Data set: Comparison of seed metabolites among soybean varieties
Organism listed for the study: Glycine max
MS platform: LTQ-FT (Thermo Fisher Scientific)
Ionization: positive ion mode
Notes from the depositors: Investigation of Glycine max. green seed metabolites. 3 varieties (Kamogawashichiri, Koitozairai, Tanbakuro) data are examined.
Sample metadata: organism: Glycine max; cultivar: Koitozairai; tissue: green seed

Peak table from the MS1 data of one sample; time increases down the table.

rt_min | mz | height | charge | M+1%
17.07 | 541.281 | 1.1e3 | - | -
17.07 | 198.185 | 9.4e2 | - | -
17.11 | 387.129 | 2.6e3 | - | -
17.11 | 469.354 | 2.0e3 | - | -
17.11 | 433.116 | 1.9e3 | - | -
17.11 | 266.232 | 1.5e3 | - | -
17.15 | 433.141 | 6.6e3 | - | -
17.15 | 433.122 | 5.5e3 | - | -
17.15 | 404.155 | 3.0e3 | - | -
17.15 | 391.286 | 1.9e3 | - | -
17.19 | 1119.694 | 1.8e3 | - | -
17.19 | 376.019 | 1.5e3 | - | -
17.19 | 188.018 | 8.9e2 | - | -
17.23 | 378.016 | 1.6e3 | - | -
17.23 | 266.233 | 1.2e3 | - | -
17.28 | 810.395 | 1.2e3 | - | -
17.32 | 810.440 | 1.8e3 | - | -
17.32 | 610.259 | 9.7e2 | - | -
17.37 | 784.752 | 1.3e3 | - | -
17.37 | 1118.552 | 1.2e3 | 1 | 49
17.37 | 235.172 | 1.1e3 | - | -
17.42 | 376.019 | 1.5e3 | - | -
17.42 | 1119.638 | 9.5e2 | - | -
17.46 | 665.141 | 2.3e3 | - | -
17.46 | 810.851 | 1.1e3 | - | -
17.51 | 560.271 | 4.8e3 | - | -
17.51 | 376.032 | 1.3e3 | - | -
17.51 | 1121.735 | 1.2e3 | - | -
17.51 | 610.297 | 1.1e3 | - | -
17.51 | 406.183 | 9.7e2 | - | -
17.60 | 551.352 | 1.6e3 | - | -
17.60 | 1141.660 | 1.2e3 | - | -
17.64 | 469.354 | 1.9e3 | - | -
17.64 | 374.108 | 1.4e3 | - | -
17.69 | 380.032 | 6.8e3 | - | -
17.69 | 810.349 | 1.1e3 | - | -
17.69 | 391.293 | 9.0e2 | - | -
17.73 | 609.321 | 8.4e2 | - | -
17.78 | 398.108 | 3.8e3 | - | -
17.82 | 810.893 | 1.0e3 | - | -
17.86 | 380.032 | 6.5e3 | - | -
17.86 | 551.855 | 1.1e3 | - | -
17.86 | 420.180 | 1.1e3 | - | -
17.86 | 224.186 | 1.0e3 | - | -
17.90 | 521.129 | 5.2e3 | - | -
17.90 | 1146.757 | 2.0e3 | 1 | 71
17.90 | 1494.550 | 2.0e3 | - | -
17.90 | 427.137 | 1.8e3 | - | -
17.90 | 304.634 | 1.3e3 | - | -
17.93 | 227.124 | 4.0e3 | - | -
17.93 | 203.102 | 4.0e3 | - | -
17.93 | 997.456 | 3.9e3 | - | -
17.93 | 389.170 | 3.2e3 | - | -
17.93 | 389.160 | 2.7e3 | - | -
17.93 | 389.174 | 2.5e3 | - | -
17.93 | 389.165 | 2.5e3 | - | -
17.93 | 389.193 | 2.4e3 | - | -
17.93 | 411.163 | 2.4e3 | - | -
17.93 | 1004.502 | 2.2e3 | 2 | 144
17.93 | 1119.777 | 1.3e3 | - | -
17.93 | 203.096 | 1.2e3 | - | -
17.97 | 406.200 | 6.5e3 | 1 | 28
17.97 | 406.219 | 6.3e3 | 1 | 26
17.97 | 227.125 | 4.3e3 | - | -
17.97 | 227.131 | 3.9e3 | - | -
17.97 | 389.188 | 3.5e3 | - | -
17.97 | 203.101 | 3.5e3 | - | -
17.97 | 406.224 | 3.2e3 | - | -
17.97 | 407.199 | 2.2e3 | - | -
17.97 | 406.230 | 1.8e3 | - | -
17.97 | 249.206 | 1.7e3 | - | -
17.97 | 203.097 | 1.3e3 | - | -
17.97 | 1121.735 | 1.2e3 | - | -
17.97 | 378.010 | 8.5e2 | - | -
18.01 | 1102.747 | 1.7e3 | - | -
18.05 | 513.197 | 5.7e3 | - | -
18.09 | 548.234 | 5.0e3 | - | -
18.09 | 1118.774 | 2.2e3 | - | -
18.09 | 198.185 | 1.1e3 | - | -
18.09 | 1118.850 | 9.5e2 | - | -
18.09 | 1102.826 | 8.4e2 | - | -
18.14 | 391.196 | 4.0e3 | - | -
18.14 | 540.947 | 2.2e3 | - | -
18.14 | 1119.693 | 1.8e3 | - | -
18.14 | 1118.639 | 1.7e3 | - | -
18.14 | 405.203 | 9.6e2 | - | -
18.14 | 1118.597 | 9.2e2 | - | -
18.18 | 334.140 | 4.0e3 | - | -
18.18 | 378.016 | 1.9e3 | - | -
18.23 | 625.276 | 5.0e3 | - | -
18.23 | 266.233 | 1.8e3 | - | -
18.23 | 551.853 | 1.4e3 | - | -
18.23 | 229.143 | 1.3e3 | - | -
18.28 | 391.285 | 2.3e3 | - | -
18.28 | 1119.818 | 1.4e3 | - | -
18.28 | 198.185 | 1.3e3 | - | -
18.28 | 1101.824 | 9.1e2 | - | -
18.32 | 571.130 | 3.6e3 | - | -
18.37 | 1123.706 | 1.3e3 | - | -
18.37 | 1102.644 | 1.0e3 | - | -
18.37 | 1121.734 | 9.6e2 | - | -
18.37 | 188.017 | 9.3e2 | - | -
18.41 | 387.202 | 5.2e3 | - | -
18.41 | 451.096 | 3.9e3 | - | -
18.41 | 451.103 | 3.2e3 | - | -
18.41 | 589.264 | 3.1e3 | - | -
18.41 | 451.133 | 2.9e3 | - | -
18.41 | 379.038 | 2.7e3 | - | -
18.41 | 249.206 | 1.3e3 | - | -
18.41 | 387.192 | 8.4e2 | - | -
18.46 | 451.110 | 6.2e3 | 1 | 21
18.46 | 289.071 | 3.6e3 | - | -
18.46 | 378.015 | 2.0e3 | - | -
18.46 | 468.160 | 1.4e3 | - | -
18.46 | 610.212 | 9.4e2 | - | -
18.46 | 379.030 | 8.5e2 | - | -
18.50 | 280.082 | 2.7e3 | - | -
18.50 | 376.053 | 8.1e2 | - | -
18.55 | 387.165 | 3.9e3 | - | -
18.59 | 584.269 | 3.5e3 | - | -
18.59 | 236.184 | 1.9e3 | - | -
18.59 | 405.182 | 1.9e3 | - | -
18.59 | 810.897 | 1.4e3 | - | -
18.64 | 540.612 | 2.9e3 | 2 | 60
18.64 | 510.179 | 1.6e3 | - | -
18.64 | 406.219 | 1.6e3 | - | -
18.64 | 611.288 | 1.3e3 | - | -
18.64 | 810.827 | 1.3e3 | - | -
18.68 | 376.019 | 1.8e3 | - | -
18.68 | 1139.564 | 8.7e2 | - | -
18.73 | 378.016 | 1.9e3 | - | -
18.73 | 1141.660 | 1.5e3 | - | -
18.77 | 541.281 | 1.5e3 | - | -
18.86 | 511.109 | 2.8e3 | - | -
18.86 | 528.135 | 2.1e3 | - | -
18.86 | 810.395 | 1.4e3 | - | -
18.86 | 1102.620 | 1.1e3 | - | -
18.86 | 1147.760 | 9.5e2 | - | -
18.91 | 1118.599 | 8.7e2 | 1 | 80
18.91 | 625.249 | 8.6e2 | - | -
18.95 | 1494.550 | 1.5e3 | - | -
18.95 | 198.185 | 1.2e3 | - | -
19.00 | 456.213 | 3.6e3 | - | -
19.00 | 377.044 | 1.0e3 | - | -
19.04 | 1361.695 | 2.8e3 | - | -
19.04 | 1361.863 | 2.0e3 | - | -
19.04 | 1119.779 | 1.3e3 | 1 | 57
19.09 | 1119.694 | 2.2e3 | - | -
19.09 | 1362.529 | 1.6e3 | - | -
19.09 | 1139.744 | 1.0e3 | - | -
19.13 | 405.176 | 3.8e3 | - | -
19.13 | 422.202 | 3.1e3 | - | -
19.13 | 1118.813 | 2.3e3 | - | -
19.13 | 810.440 | 1.9e3 | - | -
19.13 | 810.461 | 1.5e3 | 2 | 102
19.13 | 1118.850 | 1.3e3 | - | -
19.13 | 609.243 | 1.1e3 | - | -
19.17 | 1140.657 | 4.0e3 | - | -
19.17 | 1362.198 | 2.4e3 | - | -
19.17 | 625.290 | 2.2e3 | - | -
19.17 | 1362.032 | 2.1e3 | - | -
19.17 | 508.233 | 1.8e3 | - | -
19.17 | 1362.364 | 1.4e3 | - | -
19.22 | 609.268 | 1.5e3 | - | -
19.26 | 810.896 | 1.4e3 | - | -
19.26 | 224.186 | 1.3e3 | - | -
19.31 | 810.371 | 2.4e3 | 2 | 87
19.31 | 236.184 | 2.2e3 | - | -
19.31 | 626.279 | 1.4e3 | - | -
19.31 | 1119.641 | 1.3e3 | - | -
19.35 | 381.036 | 1.5e3 | - | -
19.35 | 1139.701 | 9.0e2 | - | -
19.35 | 610.300 | 8.7e2 | - | -
19.39 | 1139.654 | 6.2e3 | - | -
19.39 | 492.191 | 1.9e3 | - | -
19.39 | 378.016 | 1.8e3 | - | -
19.39 | 1124.713 | 1.2e3 | - | -
19.39 | 324.207 | 9.8e2 | - | -
19.39 | 810.851 | 9.6e2 | - | -
19.39 | 1118.551 | 9.0e2 | - | -
19.44 | 521.129 | 4.1e3 | - | -
19.44 | 611.288 | 1.1e3 | - | -
19.44 | 235.186 | 9.7e2 | - | -
19.44 | 405.203 | 8.5e2 | - | -
19.48 | 417.093 | 5.8e3 | - | -
19.48 | 405.176 | 3.7e3 | - | -
19.52 | 1025.393 | 3.8e3 | 1 | 59
19.52 | 391.284 | 3.1e3 | - | -
19.52 | 540.189 | 1.3e3 | - | -
19.56 | 611.136 | 4.4e3 | - | -
19.56 | 418.109 | 4.1e3 | - | -
19.56 | 493.191 | 3.8e3 | - | -
19.56 | 208.558 | 3.2e3 | - | -
19.56 | 611.111 | 3.1e3 | - | -
19.56 | 379.039 | 2.9e3 | - | -
19.56 | 418.128 | 2.7e3 | - | -
19.56 | 418.098 | 2.7e3 | - | -
19.56 | 266.232 | 2.1e3 | - | -
19.56 | 590.187 | 1.6e3 | - | -
19.56 | 208.554 | 1.4e3 | - | -
